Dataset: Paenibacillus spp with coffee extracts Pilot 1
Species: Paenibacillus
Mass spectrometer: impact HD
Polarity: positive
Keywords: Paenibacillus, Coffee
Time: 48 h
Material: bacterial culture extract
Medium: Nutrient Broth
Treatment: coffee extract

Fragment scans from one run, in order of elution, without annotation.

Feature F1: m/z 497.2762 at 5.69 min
# very strong (70-100%)
497.2744
# strong (30-70%)
441.2110
# medium (10-30%)
385.1470
# weak (0-10%)
195.0702,309.1116,442.2202,443.2138

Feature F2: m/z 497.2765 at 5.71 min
# very strong (70-100%)
497.2765
# strong (30-70%)
441.2109
# medium (10-30%)
442.2169
# weak (0-10%)
120.0509,228.9679,385.1511

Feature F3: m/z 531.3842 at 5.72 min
# very strong (70-100%)
531.3848
# medium (10-30%)
363.1637
# weak (0-10%)
64.9435,120.0553,128.9291,176.0461,251.0282,307.0954,316.9569,419.2337,458.3969

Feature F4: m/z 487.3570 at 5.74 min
# very strong (70-100%)
487.3554
# medium (10-30%)
104.9639
# weak (0-10%)
155.0579,172.9588,186.9759,363.1635,485.1067

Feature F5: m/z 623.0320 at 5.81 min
# very strong (70-100%)
540.0047,623.0319
# strong (30-70%)
477.9854,558.0145
# medium (10-30%)
331.9437,351.9502,393.9637,413.9700,415.9664,455.9834,475.9895,541.0068
# weak (0-10%)
245.9232,269.9228,287.9339,289.9297,290.9155,291.9269,309.9406,311.9360,329.9483,333.9390,352.9388,353.9485,373.9540,391.9679,395.9611,457.9793

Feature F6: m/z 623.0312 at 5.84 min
# very strong (70-100%)
540.0043
# strong (30-70%)
477.9853,558.0157,623.0315
# medium (10-30%)
331.9448,351.9515,393.9642,413.9703,415.9671,455.9818,475.9898,541.0073
# weak (0-10%)
125.9664,269.9249,287.9370,289.9332,290.9164,291.9273,309.9381,329.9509,333.9395,352.9382,353.9474,373.9561,457.9788,478.9843

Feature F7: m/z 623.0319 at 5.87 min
# very strong (70-100%)
540.0042,623.0324
# strong (30-70%)
477.9854,558.0159
# medium (10-30%)
331.9447,351.9518,393.9647,413.9709,415.9665,455.9836,475.9897
# weak (0-10%)
269.9246,287.9362,289.9319,290.9159,291.9267,311.9358,329.9467,353.9465,373.9543,457.9793,478.9854,541.0070,559.0180

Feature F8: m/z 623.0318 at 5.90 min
# very strong (70-100%)
540.0036,623.0320
# strong (30-70%)
477.9853,558.0145
# medium (10-30%)
331.9440,351.9526,393.9628,413.9716,415.9655,455.9830,475.9896,541.0065
# weak (0-10%)
125.9660,204.9561,269.9229,287.9359,289.9321,290.9155,291.9259,311.9353,329.9491,333.9393,353.9460,373.9558,395.9626,457.9798,478.9838

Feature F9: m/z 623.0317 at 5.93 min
# very strong (70-100%)
540.0037,623.0322
# strong (30-70%)
477.9848,558.0157
# medium (10-30%)
331.9435,393.9637,413.9709,415.9661,455.9834,475.9892,541.0051
# weak (0-10%)
274.9203,287.9364,289.9309,290.9156,291.9255,309.9403,311.9335,329.9478,333.9408,351.9504,353.9474,373.9550,395.9594,411.9717,457.9784

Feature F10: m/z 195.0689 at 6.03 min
# very strong (70-100%)
138.0418
# medium (10-30%)
110.0438,123.0169,195.0688
# weak (0-10%)
83.0290,109.0122

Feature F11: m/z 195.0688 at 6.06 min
# very strong (70-100%)
138.0415
# medium (10-30%)
83.0288,110.0435,123.0167,195.0693
# weak (0-10%)
109.0130

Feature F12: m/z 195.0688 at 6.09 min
# very strong (70-100%)
138.0420
# medium (10-30%)
110.0432,123.0165,195.0690
# weak (0-10%)
83.0294,98.0312,109.0112,139.0448

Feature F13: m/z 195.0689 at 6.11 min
# very strong (70-100%)
138.0417
# medium (10-30%)
110.0434,123.0163,195.0681
# weak (0-10%)
83.0297,109.0111

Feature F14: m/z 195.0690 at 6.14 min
# very strong (70-100%)
138.0417
# medium (10-30%)
110.0438,123.0171,195.0685
# weak (0-10%)
83.0292

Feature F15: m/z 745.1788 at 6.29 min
# very strong (70-100%)
745.1810
# weak (0-10%)
117.0635,128.9270,172.9602,194.9846,214.9491,230.9220,380.2451,389.2455,438.2846,447.2851,503.3182,686.4308,725.4944,725.7355,726.1639

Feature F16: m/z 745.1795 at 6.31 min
# very strong (70-100%)
745.1775
# weak (0-10%)
117.0650,194.9843,214.9521,228.9647,240.9521,380.7364,381.2921,383.3067,409.2604,438.2806,563.3798,669.8661,679.4644,725.2379,725.4908,725.7344,725.8289

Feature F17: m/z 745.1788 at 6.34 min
# very strong (70-100%)
745.1777
# weak (0-10%)
172.9569,175.1095,176.0458,186.1048,194.9845,228.9720,240.9497,378.9687,381.2928,382.2917,383.2977,389.2433,446.9520,496.3386,725.2303,725.4873

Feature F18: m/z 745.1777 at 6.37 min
# very strong (70-100%)
745.1797
# weak (0-10%)
117.0668,175.1090,184.8702,186.1004,194.9825,214.9517,240.9532,313.1866,381.2852,382.2950,383.2952,385.2236,438.2823,496.3235,505.3293,519.2537,525.3376,686.4506,724.9977,725.2321,725.4912,725.7396,725.8337

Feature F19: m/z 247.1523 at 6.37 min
# very strong (70-100%)
124.0610
# medium (10-30%)
83.0290,148.0634
# weak (0-10%)
107.0322,125.0651,165.0918

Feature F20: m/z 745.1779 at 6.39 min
# very strong (70-100%)
745.1791
# weak (0-10%)
117.0656,184.8684,194.9852,228.9662,240.9512,381.2877,382.2950,383.2954,385.2316,389.2384,409.2647,467.3007,496.3298,525.3559,724.9744,725.2408,725.4977,725.8296

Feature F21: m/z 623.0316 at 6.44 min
# very strong (70-100%)
540.0035,623.0310
# strong (30-70%)
477.9864,558.0145
# medium (10-30%)
331.9435,351.9491,393.9635,413.9699,415.9655,455.9850,475.9889
# weak (0-10%)
125.9656,269.9227,274.9199,289.9328,290.9137,291.9275,333.9405,353.9467,457.9803,478.9875,541.0071

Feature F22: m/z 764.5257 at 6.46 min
# very strong (70-100%)
744.8446,764.5231
# strong (30-70%)
745.1755,745.5133
# medium (10-30%)
745.8540,761.5092,761.7610,762.0070,762.2609,762.5126
# weak (0-10%)
186.9751,195.0689,214.9509,409.2681,438.2825,467.3116,554.8721,623.6641,685.4389,699.4673,725.2354,725.4776,737.4960,744.1777,746.2024,750.4918,762.7540

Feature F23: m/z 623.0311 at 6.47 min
# very strong (70-100%)
540.0037,623.0315
# strong (30-70%)
477.9854,558.0143
# medium (10-30%)
331.9447,393.9638,413.9696,415.9650,455.9834,475.9897,541.0024
# weak (0-10%)
269.9225,287.9362,289.9309,290.9162,311.9355,329.9486,351.9510,353.9490,373.9566,391.9673,457.9773

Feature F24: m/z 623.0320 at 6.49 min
# very strong (70-100%)
540.0043
# strong (30-70%)
558.0165,623.0314
# medium (10-30%)
289.9309,331.9448,393.9640,413.9709,415.9663,455.9845,475.9898,477.9856
# weak (0-10%)
125.9658,247.9211,269.9224,287.9349,290.9141,311.9362,329.9473,333.9380,349.9560,351.9503,353.9451,373.9587,395.9575,457.9781,478.9835,541.0071

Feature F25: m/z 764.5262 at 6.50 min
# very strong (70-100%)
745.1781,764.5264
# strong (30-70%)
744.8466,745.5119,762.0112
# medium (10-30%)
745.8527,746.1794,761.5113,761.7629,762.2609
# weak (0-10%)
104.9623,198.9566,750.5087,750.7478,750.9909,760.8485,762.5073,762.7588

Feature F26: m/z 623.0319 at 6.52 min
# very strong (70-100%)
540.0035,623.0309
# strong (30-70%)
477.9855,558.0143
# medium (10-30%)
331.9437,351.9513,393.9628,413.9699,415.9662,455.9812,475.9886
# weak (0-10%)
125.9648,269.9214,287.9376,289.9301,290.9138,291.9269,329.9471,353.9446,373.9553,395.9613,457.9772,494.0021,541.0046

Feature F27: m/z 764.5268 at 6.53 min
# very strong (70-100%)
745.1774,764.5266
# strong (30-70%)
744.8419,745.5150
# medium (10-30%)
745.8462,761.5134,761.7620,762.0131,762.2595,762.5090
# weak (0-10%)
198.9545,228.9707,240.9550,409.2625,505.3296,525.3480,685.4228,725.4861,744.5119,746.1830,746.5227,750.7506

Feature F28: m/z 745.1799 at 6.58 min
# very strong (70-100%)
745.1790
# weak (0-10%)
80.9989,117.0635,157.1013,175.1118,194.9846,313.1908,329.2318,351.2131,380.2373,409.2652,438.2806,447.2916,505.3289,525.3555,554.3752,569.3697,621.4099,686.4507,724.9892,725.2322,725.4833,725.8403,725.9861,737.5097,741.4888,742.4999,743.4800

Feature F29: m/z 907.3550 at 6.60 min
# very strong (70-100%)
907.3549
# weak (0-10%)
515.1925

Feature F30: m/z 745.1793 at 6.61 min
# very strong (70-100%)
745.1788
# weak (0-10%)
186.1034,194.9856,215.1281,273.1707,351.2108,380.2349,389.2408,409.2634,409.7649,447.2852,467.3043,467.8044,496.3302,525.3451,563.3755,583.3914,664.4285,725.2358,725.5012,725.8308,725.9859,737.5040,739.9068,742.4978,743.0125,743.3747,743.4481

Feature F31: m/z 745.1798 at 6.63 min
# very strong (70-100%)
745.1782
# weak (0-10%)
117.0640,157.1011,186.1041,194.9831,233.1591,313.1889,351.2182,389.2431,409.2598,409.7606,438.2823,447.2914,467.2997,496.3185,525.3495,525.8524,554.3649,583.3853,724.9761,725.2375,725.4862,725.7533,725.8416,725.9848,726.1591,728.9995,737.5069

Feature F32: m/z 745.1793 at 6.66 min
# very strong (70-100%)
745.1782
# weak (0-10%)
117.0639,157.0808,175.1127,186.1058,194.9828,215.1279,380.2356,409.2599,438.2787,447.2854,467.3068,496.3310,505.3247,525.3469,554.3716,583.3843,679.4485,685.4337,724.9826,725.2350,725.4862,725.7365,726.1717,728.9941,737.4976,742.4980,743.4993

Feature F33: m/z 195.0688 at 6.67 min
# very strong (70-100%)
138.0419
# strong (30-70%)
110.0434,195.0684
# medium (10-30%)
123.0167
# weak (0-10%)
83.0291,109.0109,139.0439

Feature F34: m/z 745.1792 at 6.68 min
# very strong (70-100%)
745.1771
# weak (0-10%)
99.0510,117.0647,157.0780,194.9834,233.1625,313.1878,322.6967,380.2373,409.2587,438.2848,447.2824,467.3023,467.8081,496.3249,505.3321,554.3702,583.3925,621.4170,679.4587,724.9890,725.2374,725.4858,725.7400,725.9894,728.4926,737.5024,743.4858

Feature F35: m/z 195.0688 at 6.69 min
# very strong (70-100%)
138.0418
# medium (10-30%)
110.0430,123.0158,195.0678
# weak (0-10%)
83.0296,109.0112

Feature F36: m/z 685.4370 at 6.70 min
# very strong (70-100%)
685.4356
# weak (0-10%)
104.9638,163.9865,172.9581,184.8688,240.9549,519.2563,523.4673,681.4601,682.1364

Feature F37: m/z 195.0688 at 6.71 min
# very strong (70-100%)
138.0417
# strong (30-70%)
110.0434
# medium (10-30%)
123.0172,195.0678
# weak (0-10%)
69.0107,83.0295,109.0122,139.0457

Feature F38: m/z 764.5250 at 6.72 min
# very strong (70-100%)
764.5261
# strong (30-70%)
744.8442,745.1793
# medium (10-30%)
745.5129,745.8479,761.5131,761.7625,762.0115,762.2615
# weak (0-10%)
438.2869,746.1816,746.5106,750.7517,751.0036,751.2527,762.5146,762.7647

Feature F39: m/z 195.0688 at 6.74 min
# very strong (70-100%)
138.0417
# medium (10-30%)
110.0436,123.0160,195.0683
# weak (0-10%)
83.0290,109.0116

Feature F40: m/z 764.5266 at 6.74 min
# very strong (70-100%)
764.5264
# strong (30-70%)
744.8441,745.1787,745.5137
# medium (10-30%)
745.8471,761.5090,761.7562,762.0112,762.2598
# weak (0-10%)
725.2372,746.1802,750.5007,750.7548,751.0057,762.5094,762.7679

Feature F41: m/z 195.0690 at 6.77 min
# very strong (70-100%)
138.0419
# strong (30-70%)
110.0434,195.0686
# medium (10-30%)
123.0168
# weak (0-10%)
83.0298,109.0112

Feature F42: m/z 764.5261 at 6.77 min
# very strong (70-100%)
764.5259
# strong (30-70%)
744.8442,745.1784
# medium (10-30%)
745.5113,745.8458,761.7611,762.0115,762.2604
# weak (0-10%)
746.1815,746.5124,750.5002,750.7493,750.9993,751.2530,761.5093,762.5121,762.7614

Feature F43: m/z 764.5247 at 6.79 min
# very strong (70-100%)
764.5256
# strong (30-70%)
744.8436,745.1783
# medium (10-30%)
745.5126,745.8492,761.5096,761.7601,762.0123
# weak (0-10%)
746.1792,750.5035,750.7496,751.0089,762.2630,762.5115,762.7646

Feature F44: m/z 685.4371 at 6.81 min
# very strong (70-100%)
685.4363
# weak (0-10%)
163.9846,172.9565,184.8687,186.9742,209.9271,214.9530,228.9651,421.1270,519.2563,520.2606,681.7993,682.1315,682.4731

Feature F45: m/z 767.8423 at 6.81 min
# very strong (70-100%)
764.5269,764.8607
# strong (30-70%)
744.8448,745.1801,745.5143,764.1908,765.1957
# medium (10-30%)
745.8472,765.5271
# weak (0-10%)
746.1813,751.0045,765.2632,765.7644,765.8619

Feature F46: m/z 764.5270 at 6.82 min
# very strong (70-100%)
764.5255
# strong (30-70%)
744.8437,745.1796
# medium (10-30%)
745.5125,745.8474,761.7589,762.0134,762.2646
# weak (0-10%)
746.1843,750.5060,750.7549,751.0082,761.5113,762.5117,762.7581

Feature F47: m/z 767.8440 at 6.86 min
# very strong (70-100%)
764.5265
# strong (30-70%)
744.8438,745.1793,764.1917,764.8610,765.1951
# medium (10-30%)
745.5148,745.8489,765.5302
# weak (0-10%)
746.1792,750.7534,765.2650,765.7702

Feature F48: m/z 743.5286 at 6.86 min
# very strong (70-100%)
739.9964,740.2485,740.4969
# strong (30-70%)
725.2364,725.4874,739.7522
# medium (10-30%)
117.0645,157.0984,389.2428,409.2616,438.2852,447.2857,467.3028,496.8292,583.3936,670.4550,679.4582,724.9875,728.7352,728.9912,729.2399,739.4998,740.1771,740.7513,740.9991,741.2477,741.4674,741.7200

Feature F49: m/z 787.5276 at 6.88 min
# very strong (70-100%)
764.1912,764.5257
# strong (30-70%)
745.1800,764.8617,783.8738,784.2112,787.5297
# medium (10-30%)
744.8445,745.5085,763.5194,763.8591,765.1960,765.5224,784.5394
# weak (0-10%)
745.8475,750.7551,751.0049,776.2756,783.5372,784.8790

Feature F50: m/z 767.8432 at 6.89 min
# very strong (70-100%)
764.5264,764.8603
# strong (30-70%)
744.8445,745.1768,764.1922,765.1953
# medium (10-30%)
745.5123,745.8472,765.5255
# weak (0-10%)
746.1805,765.0191,765.8621

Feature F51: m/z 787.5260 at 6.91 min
# very strong (70-100%)
764.5280
# strong (30-70%)
745.1795,764.1942,764.8605,783.8713,784.2070,787.5297
# medium (10-30%)
744.8456,745.5139,751.0024,763.5217,763.8560,765.1932,765.5321,784.5428,784.8799
# weak (0-10%)
745.8442,746.1738,750.5013,750.7538,751.5106,776.0230,783.5352
